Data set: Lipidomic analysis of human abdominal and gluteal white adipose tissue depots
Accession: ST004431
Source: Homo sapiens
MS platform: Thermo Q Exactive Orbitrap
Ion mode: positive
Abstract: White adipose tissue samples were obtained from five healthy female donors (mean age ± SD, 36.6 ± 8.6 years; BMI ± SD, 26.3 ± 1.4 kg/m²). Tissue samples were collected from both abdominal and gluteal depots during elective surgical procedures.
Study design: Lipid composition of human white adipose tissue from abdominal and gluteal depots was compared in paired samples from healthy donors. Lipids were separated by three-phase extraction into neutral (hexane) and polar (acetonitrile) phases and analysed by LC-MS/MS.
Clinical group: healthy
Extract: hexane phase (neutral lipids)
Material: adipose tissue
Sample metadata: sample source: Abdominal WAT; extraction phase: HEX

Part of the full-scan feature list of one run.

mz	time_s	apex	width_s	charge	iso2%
1097.061	1552	1.3e5	11	-	-
358.201	1552	1.2e5	155	-	-
424.204	1552	1.1e5	55	-	-
328.358	1555	1.0e5	430	-	-
1187.094	1558	1.2e5	11	1	-
442.371	1558	1.1e5	79	-	-
825.697	1561	1.8e5	371	-	-
1149.092	1561	1.4e5	28	-	-
925.858	1563	1.6e6	17	1	22
957.828	1563	3.7e5	25	1	-
997.859	1563	2.7e5	17	1	-
1071.046	1563	2.6e5	14	1	-
684.805	1563	1.0e5	49	-	-
298.247	1563	9.6e4	44	-	-
877.729	1566	2.1e5	406	-	-
1123.076	1566	2.0e5	19	1	-
750.795	1566	1.2e5	49	-	-
853.727	1569	5.5e5	417	-	-
895.716	1569	9.2e4	27	-	-
1037.890	1572	7.2e5	14	1	29
1045.988	1572	1.8e5	33	-	-
948.894	1572	1.7e5	14	-	-
1161.077	1572	1.3e5	19	1	-
390.323	1572	9.7e4	79	-	-
1000.967	1574	2.1e5	14	1	-
960.937	1574	1.6e5	19	-	-
255.196	1577	9.4e4	35	-	-
950.913	1580	9.2e5	41	1	23
894.888	1580	5.2e5	19	1	26
955.869	1580	3.7e5	38	1	-
899.842	1580	3.6e5	19	1	-
977.890	1580	1.6e5	16	-	-
267.232	1580	1.1e5	416	-	-
585.530	1580	1.0e5	408	-	-
281.212	1583	1.0e5	74	-	-
898.736	1583	8.7e4	14	-	-
1011.874	1585	8.8e5	16	1	32
422.327	1585	2.1e5	246	-	-
299.222	1585	8.0e4	27	-	-
490.376	1585	7.6e4	16	-	-
934.919	1588	2.1e5	14	-	-
631.811	1588	1.0e5	38	-	-
826.700	1591	9.8e4	200	-	-
719.856	1591	9.7e4	38	-	-
686.441	1591	9.6e4	25	-	-
1030.976	1594	9.9e5	16	1	30
1035.932	1594	3.9e5	16	1	-
1056.991	1594	2.1e5	36	1	-
947.923	1594	1.8e5	11	-	-
951.874	1594	1.8e5	11	-	-
388.255	1594	8.5e4	16	-	-
974.951	1596	9.7e5	16	1	18
979.905	1596	6.2e5	16	1	-
828.715	1596	1.9e5	374	-	-
439.873	1596	8.9e4	19	-	-
289.274	1602	1.3e5	421	-	-
985.859	1602	1.2e5	11	-	-
300.218	1602	8.7e4	44	-	-
969.885	1604	1.0e6	22	1	24
855.832	1604	5.1e5	14	1	-
1177.124	1604	1.3e5	11	-	-
773.276	1604	1.0e5	231	-	-
448.352	1604	1.0e5	212	-	-
324.218	1604	8.4e4	22	-	-
948.934	1607	1.3e6	14	1	22
1009.916	1607	9.5e5	11	1	25
953.889	1607	7.4e5	14	1	-
698.257	1607	3.9e5	512	1	44
625.238	1607	2.7e5	526	1	-
611.186	1607	2.0e5	518	-	-
1173.089	1607	1.8e5	19	1	-
337.274	1607	9.7e4	35	-	-
258.137	1607	8.4e4	38	-	-
882.841	1607	7.9e4	19	-	-
1049.948	1610	1.0e6	14	1	34
684.204	1610	3.5e5	570	-	-
314.147	1610	3.2e5	515	-	-
1151.108	1610	3.1e5	16	1	-
868.851	1610	2.0e5	16	-	-
851.714	1610	1.9e5	419	1	-
268.212	1610	1.7e5	499	-	-
432.333	1610	1.1e5	402	-	-
476.330	1610	7.9e4	22	-	-
1071.008	1613	4.0e5	35	1	38
647.460	1613	2.3e5	515	1	-
1075.963	1613	1.5e5	27	-	-
612.184	1613	1.4e5	424	-	-
799.681	1613	1.1e5	219	-	-
665.462	1613	1.0e5	231	-	-
879.744	1615	7.8e5	417	-	-
549.509	1615	3.2e5	443	-	-
1125.093	1615	2.3e5	24	1	-
1147.073	1615	1.3e5	19	-	-
377.327	1615	1.1e5	400	-	-
415.107	1615	9.0e4	38	-	-
303.159	1615	7.5e4	16	-	-
565.568	1618	2.0e5	345	1	-
313.098	1618	1.6e5	443	-	-
655.337	1618	1.0e5	317	-	-
284.295	1621	4.4e5	523	-	-
